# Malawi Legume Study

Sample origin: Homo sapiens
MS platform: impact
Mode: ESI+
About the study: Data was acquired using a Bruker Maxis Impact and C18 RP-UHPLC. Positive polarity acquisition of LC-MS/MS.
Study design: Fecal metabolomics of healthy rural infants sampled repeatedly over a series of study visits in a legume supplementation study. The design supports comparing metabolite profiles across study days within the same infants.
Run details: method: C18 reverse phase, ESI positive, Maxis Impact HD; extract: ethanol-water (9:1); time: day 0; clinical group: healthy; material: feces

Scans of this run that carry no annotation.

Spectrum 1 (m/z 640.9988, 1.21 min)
641.0029 100
602.0089 67
562.0035 35
140.0766 26
524.5886 25
513.9359 24
324.8930 22
558.5003 22
603.0255 20
540.7797 19

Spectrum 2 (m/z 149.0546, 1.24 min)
130.0854 100
130.9669 66
132.0976 48
105.0293 45
138.0492 42
108.9874 40
139.9816 39
86.0185 32
121.0265 29

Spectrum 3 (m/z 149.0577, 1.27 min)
149.0600 100
105.0345 18
84.9625 10
121.0278 7
97.9946 7
135.0398 7
146.0334 7
122.0193 6
130.0320 5
135.0179 5

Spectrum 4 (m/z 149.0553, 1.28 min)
105.0324 100
128.0157 40
131.9474 36
126.1172 31
132.0023 25
84.9613 23
132.1016 22
130.9663 19

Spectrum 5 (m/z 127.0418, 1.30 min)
127.0395 100
84.9593 38
105.0154 4
84.0418 3
81.0665 3
109.0285 3
102.9667 2

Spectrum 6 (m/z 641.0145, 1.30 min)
641.0090 100
602.0193 62
599.2591 37
550.0770 36
216.0422 29
567.2165 29
591.4055 25
371.2065 22
568.0402 21
341.2471 20

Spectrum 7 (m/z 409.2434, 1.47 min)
409.2444 100
312.1888 36
215.1369 31
195.1078 10
216.1465 10
213.1182 9
274.0875 8
126.0569 7
131.0014 7
227.0281 6

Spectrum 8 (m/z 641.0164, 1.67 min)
602.0234 100
306.9605 37
416.9803 35
638.2149 35
249.1178 34
451.3308 28
547.0953 28
449.4522 26
244.0086 25
355.1699 24

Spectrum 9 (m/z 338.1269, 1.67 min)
130.0616 100
242.0578 28
280.1627 25
182.0603 24
123.1082 20
126.0571 20
257.0406 20
328.0764 20
217.9250 18
299.2579 18

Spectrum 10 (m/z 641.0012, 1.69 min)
641.0004 100
602.0195 88
622.0342 41
550.2607 40
389.0132 39
520.0925 38
439.2074 37
279.1680 34
301.8804 33
309.9487 32

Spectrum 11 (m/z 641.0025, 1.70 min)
641.0009 100
602.0168 61
278.0771 42
316.1359 41
541.0257 39
603.0212 33
622.0154 33
487.9366 32
615.9824 29
331.0039 28

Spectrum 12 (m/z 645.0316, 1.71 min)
641.5038 100
602.0065 58
204.9669 48
604.2783 46
250.9124 45
257.1126 45
517.0796 43
577.9888 42
291.0043 38
412.0475 37

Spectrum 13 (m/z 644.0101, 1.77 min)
644.0100 100
640.9986 15
641.5087 6
602.0225 3
622.0434 3
541.0187 3
568.0570 3
162.0760 2
336.9784 2
306.7409 2

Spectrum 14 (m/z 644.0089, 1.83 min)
644.0100 100
640.9990 16
582.0124 4
642.0158 4
418.7445 4
602.0321 4
400.9430 3
543.0383 3
395.9601 3
341.1814 3

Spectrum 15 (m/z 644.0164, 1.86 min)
644.0131 100
641.0038 12
602.0347 5
603.0313 5
641.5058 4
622.0314 3
318.9915 3
561.9246 3
272.0009 3
325.1198 3

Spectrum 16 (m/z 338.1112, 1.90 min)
130.0649 100
338.1088 91
176.0745 31
151.0992 19
148.0600 17
299.0203 17
265.9890 16
331.2201 15
207.0251 15
86.0971 14

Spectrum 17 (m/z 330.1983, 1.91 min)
149.0589 100
183.1494 70
274.1584 43
156.0729 41
211.1426 38
116.0698 26
126.0544 26
197.1315 16
157.0803 15
196.0336 13

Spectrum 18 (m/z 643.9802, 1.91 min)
641.0121 100
602.0277 48
556.5364 43
641.4963 38
520.0347 35
562.0212 35
328.1718 33
617.9156 32
592.0902 30
444.4312 28

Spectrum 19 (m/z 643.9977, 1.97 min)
640.9994 100
602.0240 87
622.0137 48
641.5129 31
421.1441 25
331.9515 22
504.0345 22
562.0063 22
603.0195 22
171.9884 21

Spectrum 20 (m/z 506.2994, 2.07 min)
506.2999 100
215.1370 17
312.1939 16
216.1397 12
126.0551 11
195.1137 9
482.2138 8
215.0851 8
235.0532 8
185.1336 7

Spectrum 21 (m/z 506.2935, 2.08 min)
506.2995 100
312.1873 20
215.1392 14
409.2369 14
246.9278 9
433.1876 8
145.0296 7
373.1142 7
421.0236 7
369.1020 7

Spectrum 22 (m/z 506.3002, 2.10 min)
506.3000 100
312.1930 29
409.2360 21
215.1367 13
216.1405 13
337.1995 13
481.2068 12
126.0585 10
410.2447 10
497.9574 9

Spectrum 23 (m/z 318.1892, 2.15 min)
318.1905 100
149.0575 30
157.0881 27
267.0360 14
139.0733 13
85.0271 12
220.0866 10
248.0184 10
106.0335 9
88.0211 9

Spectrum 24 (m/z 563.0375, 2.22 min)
293.0157 100
294.0007 17
213.1227 11
458.6841 11
295.0021 10
399.0381 10
430.2098 10
503.5338 9
385.1351 8
311.0282 8

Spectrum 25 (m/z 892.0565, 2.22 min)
622.0286 100
271.0324 70
156.0105 17
623.0336 13
157.0115 7
272.0349 5
477.9830 5
512.6572 4

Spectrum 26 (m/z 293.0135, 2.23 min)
293.0120 100
291.1609 17
139.0394 16
105.0203 10
291.1240 10
131.0787 10
177.0583 9
186.9373 8
191.0214 8
271.0175 7

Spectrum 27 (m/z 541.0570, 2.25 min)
271.0332 100
156.0119 58
538.9444 32
538.6110 13
273.0275 12
272.0296 11
336.6512 9
258.9021 8
410.1609 8
214.9843 8

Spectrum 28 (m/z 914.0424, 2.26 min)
293.0134 100
455.3782 14
522.9761 14
613.4381 14
912.4409 14
294.0264 13
911.2183 13
262.1610 12
596.9070 12
676.3107 12

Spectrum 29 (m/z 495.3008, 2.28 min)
147.0424 100
474.4708 35
314.9831 32
493.1954 28
481.9837 27
119.0469 26
391.0293 25
175.0896 24
218.1259 23
337.0580 23

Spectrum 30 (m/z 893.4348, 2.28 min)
622.0289 100
271.0333 65
893.4268 40
156.0078 19
510.2927 19
623.0307 18
506.2984 14
540.0131 14
681.3162 14
544.9695 13
